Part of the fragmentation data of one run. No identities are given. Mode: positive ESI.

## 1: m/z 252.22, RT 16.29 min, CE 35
114.90 (2),
172.99 (4),
175.09 (7),
195.09 (3),
207.01 (100),
208.07 (12),
209.92 (8),
211.14 (2),
233.08 (3),
234.05 (5),
235.17 (4)

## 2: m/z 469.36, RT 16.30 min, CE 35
235.25 (86),
237.08 (21),
289.03 (42),
296.98 (21),
307.13 (48),
314.21 (20),
339.00 (39),
423.62 (25),
426.17 (18),
427.08 (22),
442.81 (26),
449.97 (43),
450.90 (100),
452.17 (44)

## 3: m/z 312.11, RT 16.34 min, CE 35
122.21 (2),
150.08 (100),
151.13 (9),
162.20 (2),
174.15 (6),
192.10 (6),
203.94 (4),
208.10 (2),
216.02 (8),
228.14 (3),
240.18 (5),
258.07 (5),
276.13 (2),
284.24 (2)

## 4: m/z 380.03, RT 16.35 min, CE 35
309.98 (17),
311.00 (44),
311.95 (100),
312.89 (12)

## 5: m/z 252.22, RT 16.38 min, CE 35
114.99 (2),
173.15 (3),
174.31 (2),
175.12 (4),
207.05 (100),
208.21 (14),
209.81 (8),
211.04 (2),
232.94 (3),
234.11 (4),
235.08 (2)

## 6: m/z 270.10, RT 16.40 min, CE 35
136.14 (5),
137.06 (3),
139.13 (8),
140.24 (3),
185.10 (51),
225.13 (7),
228.40 (7),
236.12 (5),
239.03 (5),
239.99 (4),
243.14 (100),
244.21 (6),
251.25 (8),
252.07 (5)

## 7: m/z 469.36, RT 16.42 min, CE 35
235.24 (100),
297.03 (32),
314.41 (29),
344.44 (48),
345.33 (40),
346.15 (72),
355.08 (39),
365.36 (28),
385.19 (24),
422.02 (39),
449.54 (37),
450.26 (45),
451.12 (58),
452.10 (47)

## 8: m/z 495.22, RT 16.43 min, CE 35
247.08 (15),
324.98 (17),
333.00 (12),
370.13 (100),
370.98 (16),
371.66 (14),
409.24 (19),
409.97 (16),
448.23 (12),
449.14 (12),
450.12 (12),
452.53 (14),
476.09 (30),
477.18 (16)

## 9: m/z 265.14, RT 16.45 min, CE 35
127.04 (2),
144.91 (18),
162.88 (49),
180.02 (89),
181.06 (3),
220.84 (7),
247.50 (11),
248.13 (100),
249.13 (8)

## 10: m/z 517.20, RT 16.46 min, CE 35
270.09 (100),
391.43 (7),
392.32 (13),
393.24 (3)

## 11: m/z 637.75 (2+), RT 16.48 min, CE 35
267.11 (7),
390.54 (71),
513.80 (100),
555.34 (2),
581.21 (3)

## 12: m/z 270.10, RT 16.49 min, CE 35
185.15 (37),
186.00 (2),
212.06 (5),
243.04 (100),
244.19 (15)

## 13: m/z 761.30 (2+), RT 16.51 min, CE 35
307.85 (57),
364.97 (40),
375.72 (100),
386.04 (57),
502.51 (39),
513.42 (39),
599.43 (32),
614.43 (32),
678.47 (30),
729.17 (31),
741.10 (36),
751.25 (49),
1065.50 (47),
1383.66 (34)

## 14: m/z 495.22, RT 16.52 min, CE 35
162.93 (2),
247.39 (4),
248.15 (6),
324.89 (100),
370.03 (17),
371.77 (6),
409.14 (7),
409.91 (96),
476.04 (3),
477.50 (3)

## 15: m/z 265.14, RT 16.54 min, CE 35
144.98 (16),
146.02 (2),
162.25 (6),
162.93 (45),
180.00 (92),
181.03 (4),
220.70 (6),
248.07 (100),
249.10 (7)

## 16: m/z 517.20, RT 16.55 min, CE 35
270.11 (100),
391.86 (9),
392.51 (4),
393.28 (2)

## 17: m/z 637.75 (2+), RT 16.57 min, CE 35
267.17 (4),
390.47 (71),
513.83 (100)

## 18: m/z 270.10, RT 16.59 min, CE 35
185.13 (31),
186.13 (2),
212.00 (6),
243.10 (100),
244.17 (8)

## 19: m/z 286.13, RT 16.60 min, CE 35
106.01 (100),
107.13 (2),
268.09 (6)

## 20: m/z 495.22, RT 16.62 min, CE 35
162.93 (4),
246.93 (4),
248.02 (9),
324.85 (100),
362.83 (4),
369.54 (20),
370.24 (52),
371.38 (12),
372.08 (8),
409.12 (15),
409.80 (91),
449.16 (4),
450.31 (4),
476.12 (7)

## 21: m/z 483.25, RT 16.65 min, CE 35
253.16 (100),
441.01 (3),
441.96 (6)

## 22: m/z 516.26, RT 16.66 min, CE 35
172.20 (8),
213.11 (12),
231.13 (100),
269.06 (10),
390.89 (45),
391.69 (13),
392.50 (5)

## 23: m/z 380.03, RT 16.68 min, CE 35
309.98 (24),
311.07 (54),
312.00 (100),
313.05 (12)

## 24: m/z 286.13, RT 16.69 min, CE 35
106.01 (100),
107.07 (3),
123.91 (2),
268.06 (7)

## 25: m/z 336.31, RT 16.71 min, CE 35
130.20 (5),
173.01 (5),
249.04 (100),
250.03 (8),
290.19 (2),
291.11 (3),
294.14 (2),
295.03 (3),
317.15 (3)

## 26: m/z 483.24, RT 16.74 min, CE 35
253.15 (100),
442.03 (3)

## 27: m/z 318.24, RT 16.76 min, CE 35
231.11 (100)

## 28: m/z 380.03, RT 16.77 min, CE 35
309.92 (21),
310.93 (47),
311.91 (100),
312.97 (13)

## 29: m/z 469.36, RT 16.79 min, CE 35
235.26 (100),
307.34 (16),
328.94 (30),
336.35 (12),
346.91 (20),
387.88 (11),
422.11 (11),
423.03 (13),
424.08 (13),
434.00 (27),
449.88 (16),
451.12 (27),
452.05 (22),
460.32 (18)

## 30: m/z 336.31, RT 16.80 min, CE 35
172.98 (6),
249.05 (100),
250.13 (10)

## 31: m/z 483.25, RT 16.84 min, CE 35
253.10 (100),
439.89 (2),
440.99 (16),
441.96 (45),
442.97 (12),
458.83 (2),
459.58 (5)

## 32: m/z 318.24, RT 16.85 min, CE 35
231.12 (100)

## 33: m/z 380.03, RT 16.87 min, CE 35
309.99 (20),
311.03 (44),
311.97 (100),
313.00 (12)

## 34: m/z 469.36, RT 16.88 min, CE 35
140.15 (17),
235.21 (100),
346.91 (33),
382.15 (14),
421.91 (14),
423.11 (17),
425.08 (16),
426.94 (23),
434.02 (79),
450.19 (18),
451.13 (15),
452.01 (16),
459.16 (19),
459.77 (16)

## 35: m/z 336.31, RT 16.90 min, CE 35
173.04 (5),
249.05 (100),
250.06 (9)

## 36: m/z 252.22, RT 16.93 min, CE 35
88.18 (6),
120.04 (36),
173.01 (3),
174.00 (5),
175.08 (12),
193.08 (9),
194.09 (18),
195.09 (4),
197.17 (3),
207.06 (100),
208.20 (10),
209.95 (4),
211.05 (6),
235.15 (15)

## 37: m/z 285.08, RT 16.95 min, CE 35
153.00 (100),
154.04 (2),
198.21 (7)

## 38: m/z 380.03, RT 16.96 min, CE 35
310.00 (15),
311.02 (44),
311.94 (100),
312.93 (11)

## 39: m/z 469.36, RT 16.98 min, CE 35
235.19 (90),
297.24 (36),
336.19 (30),
347.09 (46),
393.05 (75),
422.94 (38),
423.99 (39),
424.99 (29),
427.00 (29),
429.24 (30),
433.95 (53),
450.04 (45),
451.04 (100),
452.04 (61)

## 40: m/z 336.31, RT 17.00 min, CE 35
173.07 (4),
249.06 (100),
250.08 (10)

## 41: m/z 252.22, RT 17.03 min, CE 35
117.05 (2),
120.16 (13),
173.16 (3),
174.10 (3),
175.17 (6),
193.05 (2),
194.19 (4),
195.17 (2),
207.14 (100),
208.23 (7),
233.09 (3),
235.12 (9)

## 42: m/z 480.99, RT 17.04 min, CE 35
437.95 (21),
439.08 (16),
439.98 (100),
440.97 (16),
455.74 (4),
456.77 (4),
457.61 (14)

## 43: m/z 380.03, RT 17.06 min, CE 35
309.92 (21),
310.95 (42),
311.94 (100),
312.97 (11)

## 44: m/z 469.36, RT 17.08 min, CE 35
235.26 (100),
297.26 (31),
393.00 (26),
421.92 (21),
423.08 (46),
423.99 (45),
424.97 (32),
426.85 (71),
432.15 (29),
449.28 (22),
450.20 (38),
451.23 (74),
452.15 (33),
453.15 (31)

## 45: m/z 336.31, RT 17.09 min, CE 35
130.30 (5),
173.08 (5),
249.01 (100),
250.00 (10),
293.83 (2),
317.16 (3)

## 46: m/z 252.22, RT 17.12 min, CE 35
106.07 (10),
124.00 (4),
172.92 (3),
174.18 (3),
175.13 (8),
194.98 (2),
197.10 (4),
207.14 (100),
208.22 (9),
210.17 (3),
210.98 (3),
233.03 (2),
235.12 (84),
243.31 (2)

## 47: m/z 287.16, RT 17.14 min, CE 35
106.10 (100),
164.97 (16),
196.85 (23),
199.05 (22),
240.20 (11),
241.38 (13),
242.15 (13),
245.12 (29),
265.93 (12),
268.15 (27),
269.16 (42),
269.99 (16),
278.30 (23),
279.20 (14)

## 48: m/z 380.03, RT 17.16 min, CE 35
309.99 (17),
311.00 (42),
311.95 (100),
312.91 (14)

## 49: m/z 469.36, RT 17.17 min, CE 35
235.08 (37),
237.00 (20),
297.23 (20),
348.84 (21),
393.20 (19),
421.86 (19),
423.15 (52),
424.16 (30),
426.91 (100),
438.28 (26),
450.11 (41),
451.10 (44),
452.07 (36),
459.00 (27)

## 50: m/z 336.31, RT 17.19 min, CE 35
130.26 (10),
173.07 (5),
232.04 (8),
249.05 (100),
250.01 (9),
291.21 (4),
294.07 (3),
294.92 (3),
295.91 (3),
317.06 (6),
318.01 (5),
319.05 (3)

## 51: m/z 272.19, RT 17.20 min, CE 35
150.00 (16),
152.08 (53),
153.23 (5),
176.17 (21),
184.05 (3),
209.11 (5),
219.12 (23),
226.26 (5),
227.13 (100),
228.15 (5),
229.33 (4),
237.11 (40),
238.18 (5),
253.01 (4)

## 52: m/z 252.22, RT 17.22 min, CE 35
106.06 (9),
124.00 (4),
207.10 (26),
208.14 (3),
235.13 (100)

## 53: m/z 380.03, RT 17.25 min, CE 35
310.00 (22),
311.00 (43),
311.96 (100),
312.91 (13)

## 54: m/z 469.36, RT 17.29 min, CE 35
235.11 (64),
291.11 (35),
297.23 (28),
307.16 (31),
423.12 (49),
424.32 (41),
425.16 (26),
426.77 (76),
431.65 (47),
432.60 (26),
449.92 (49),
451.04 (100),
451.99 (56),
453.20 (30)

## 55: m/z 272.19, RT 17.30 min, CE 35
150.24 (20),
152.15 (66),
153.14 (5),
163.19 (4),
175.08 (10),
176.16 (12),
184.04 (6),
219.07 (12),
220.26 (7),
221.62 (4),
225.16 (4),
227.04 (100),
228.12 (11),
237.11 (45)

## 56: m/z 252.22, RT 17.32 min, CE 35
106.13 (9),
117.10 (2),
124.05 (3),
136.03 (4),
174.08 (4),
175.09 (6),
195.17 (2),
197.15 (2),
207.07 (100),
208.08 (10),
211.10 (2),
230.84 (2),
235.26 (71)

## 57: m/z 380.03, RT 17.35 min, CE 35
309.93 (17),
310.95 (46),
311.94 (100),
312.94 (14)

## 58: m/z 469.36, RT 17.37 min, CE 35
213.20 (34),
235.26 (76),
297.12 (41),
307.14 (24),
422.10 (34),
423.13 (34),
423.99 (28),
426.90 (53),
427.88 (30),
433.18 (27),
450.05 (40),
451.14 (100),
452.13 (77),
458.92 (34)

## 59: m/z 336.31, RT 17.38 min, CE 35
130.13 (14),
173.05 (7),
202.02 (4),
232.17 (37),
233.16 (4),
249.07 (100),
250.19 (12),
274.12 (7),
291.29 (5),
294.28 (5),
296.02 (4),
317.04 (8),
318.18 (11),
319.18 (7)

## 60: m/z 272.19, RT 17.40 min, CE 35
150.15 (32),
152.12 (52),
153.12 (6),
175.12 (10),
176.09 (10),
219.11 (15),
227.09 (100),
228.19 (13),
229.09 (4),
230.27 (6),
237.12 (46),
254.31 (5),
262.25 (4),
270.14 (5)

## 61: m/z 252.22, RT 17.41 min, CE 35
173.06 (2),
174.12 (3),
175.06 (8),
194.99 (2),
207.04 (100),
208.22 (9),
210.00 (2),
211.16 (2),
230.51 (2),
234.16 (4),
235.17 (9)

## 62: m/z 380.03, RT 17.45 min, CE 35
310.01 (18),
311.02 (43),
311.99 (100),
313.03 (13)

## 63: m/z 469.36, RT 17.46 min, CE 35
213.14 (33),
235.21 (94),
297.07 (66),
307.03 (54),
340.18 (50),
421.98 (37),
424.10 (49),
425.14 (39),
426.46 (31),
427.17 (32),
428.12 (42),
450.05 (56),
451.06 (100),
451.96 (65)

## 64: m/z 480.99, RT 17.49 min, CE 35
437.99 (16),
438.96 (14),
439.95 (100),
440.95 (18),
455.54 (2),
456.52 (3),
457.53 (14),
458.70 (2)

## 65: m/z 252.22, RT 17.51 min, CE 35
174.11 (3),
175.00 (3),
182.00 (3),
195.09 (3),
196.99 (2),
207.12 (100),
208.17 (11),
211.11 (3),
230.57 (2),
232.54 (2),
233.18 (3),
234.16 (2),
235.09 (2)

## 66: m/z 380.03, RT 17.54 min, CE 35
310.01 (17),
311.03 (40),
311.99 (100),
313.02 (12)

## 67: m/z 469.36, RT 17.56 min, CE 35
213.24 (32),
235.23 (72),
297.00 (69),
307.13 (94),
339.13 (24),
424.94 (21),
426.99 (49),
433.22 (19),
449.90 (62),
451.02 (100),
452.07 (38),
452.94 (26),
459.07 (23),
460.00 (34)

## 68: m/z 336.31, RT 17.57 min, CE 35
130.15 (18),
173.13 (6),
249.04 (100),
250.09 (10),
289.08 (4),
290.11 (2),
291.17 (4),
293.83 (5),
294.98 (5),
295.94 (3),
314.91 (3),
317.08 (12),
318.17 (5),
319.05 (5)

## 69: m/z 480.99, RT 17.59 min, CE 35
437.96 (12),
438.91 (12),
439.89 (100),
440.95 (15),
455.56 (2),
456.65 (4),
457.60 (16)

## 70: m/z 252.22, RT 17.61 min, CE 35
172.96 (3),
173.99 (2),
175.11 (6),
182.07 (9),
195.17 (3),
207.06 (100),
208.08 (11),
209.90 (2),
211.12 (3),
230.62 (3),
233.05 (4),
235.12 (3)

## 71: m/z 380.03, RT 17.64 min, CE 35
309.98 (19),
310.94 (40),
311.93 (100),
312.91 (11)

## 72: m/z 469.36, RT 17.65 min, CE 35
235.16 (26),
297.15 (46),
307.01 (100),
329.84 (30),
339.98 (37),
355.04 (26),
393.15 (36),
423.09 (32),
425.26 (26),
426.80 (53),
427.84 (34),
449.99 (61),
451.03 (56),
452.18 (52)

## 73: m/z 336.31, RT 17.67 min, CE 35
130.17 (17),
173.06 (6),
207.15 (3),
215.11 (3),
249.04 (100),
250.14 (8),
288.95 (5),
290.08 (4),
294.00 (7),
295.01 (6),
314.57 (4),
317.09 (15),
318.16 (7),
319.15 (4)

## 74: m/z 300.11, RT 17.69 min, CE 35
185.11 (100),
207.17 (14),
241.32 (23),
242.20 (15),
253.05 (36),
255.24 (18),
257.92 (17),
258.99 (30),
273.18 (75),
278.82 (30),
281.12 (39),
282.45 (26),
283.18 (63),
289.80 (28)

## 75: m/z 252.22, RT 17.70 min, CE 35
174.08 (2),
175.13 (5),
182.14 (5),
195.21 (3),
197.16 (2),
207.11 (100),
208.08 (10),
210.03 (2),
233.13 (3),
235.02 (3)

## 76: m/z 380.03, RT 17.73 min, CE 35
309.98 (17),
310.97 (40),
311.93 (100),
312.88 (11)

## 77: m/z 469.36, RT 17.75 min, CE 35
235.36 (94),
277.05 (42),
297.16 (44),
307.10 (82),
386.76 (37),
416.39 (39),
424.21 (61),
425.15 (38),
427.08 (50),
450.09 (100),
451.15 (99),
452.09 (45),
458.71 (45),
459.57 (39)

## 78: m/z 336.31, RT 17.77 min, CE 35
130.17 (21),
173.11 (6),
207.04 (13),
249.05 (100),
250.18 (8),
289.08 (8),
294.00 (5),
294.90 (6),
314.75 (5),
317.08 (14),
318.05 (7),
319.03 (7),
326.77 (4),
327.61 (4)

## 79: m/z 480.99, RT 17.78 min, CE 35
437.96 (26),
438.94 (14),
439.98 (100),
441.08 (15),
455.71 (4),
456.76 (4),
457.56 (13)

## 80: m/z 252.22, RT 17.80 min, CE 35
172.97 (4),
174.13 (3),
175.02 (4),
194.99 (3),
207.05 (100),
208.01 (10),
211.10 (3),
235.06 (3)

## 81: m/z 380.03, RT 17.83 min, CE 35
310.01 (21),
311.00 (43),
311.96 (100),
313.01 (12)

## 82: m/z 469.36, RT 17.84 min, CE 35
235.26 (43),
277.08 (45),
299.89 (51),
307.08 (81),
322.10 (41),
339.72 (50),
349.12 (37),
368.88 (37),
416.35 (61),
422.99 (37),
424.23 (40),
449.95 (100),
451.04 (58),
459.04 (75)

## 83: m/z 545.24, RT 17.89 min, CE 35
282.16 (4),
283.25 (6),
284.11 (100),
412.84 (4)

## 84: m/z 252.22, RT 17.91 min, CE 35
173.09 (2),
174.00 (3),
175.08 (5),
197.09 (3),
201.33 (4),
204.21 (5),
207.06 (100),
208.18 (10),
233.08 (3),
235.03 (3)

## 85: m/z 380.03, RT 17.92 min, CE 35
309.96 (14),
310.99 (45),
311.96 (100),
313.00 (11)

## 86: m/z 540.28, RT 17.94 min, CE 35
262.02 (32),
279.07 (100),
281.20 (20),
340.30 (17),
407.98 (31),
408.74 (22),
409.61 (15),
410.56 (37),
411.64 (20),
441.00 (15),
491.29 (98),
497.73 (18),
509.69 (53),
525.36 (43)

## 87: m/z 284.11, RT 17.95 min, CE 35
85.97 (3),
88.04 (3),
89.04 (2),
165.13 (3),
185.01 (100),
196.28 (3),
197.40 (9),
201.67 (12),
218.95 (4),
233.54 (61),
234.41 (12),
236.93 (4),
239.12 (8),
265.17 (9)

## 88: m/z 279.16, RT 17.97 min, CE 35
162.87 (4),
180.03 (5),
262.11 (100),
263.11 (10)

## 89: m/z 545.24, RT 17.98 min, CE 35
284.09 (100),
413.63 (3)

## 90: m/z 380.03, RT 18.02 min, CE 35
281.28 (2),
309.97 (18),
310.94 (43),
311.94 (100),
312.93 (13)

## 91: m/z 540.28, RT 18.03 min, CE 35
262.11 (33),
279.03 (87),
408.76 (31),
410.29 (52),
411.43 (27),
442.05 (20),
451.74 (31),
456.05 (21),
482.02 (33),
483.87 (16),
491.21 (100),
497.67 (37),
509.60 (99),
525.52 (90)

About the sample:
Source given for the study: Lotus japonicus
MS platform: LTQ-FT (Thermo Fisher Scientific)
Run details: tissue: flower; organism: Lotus japonicus; ecotype: B-129
Project: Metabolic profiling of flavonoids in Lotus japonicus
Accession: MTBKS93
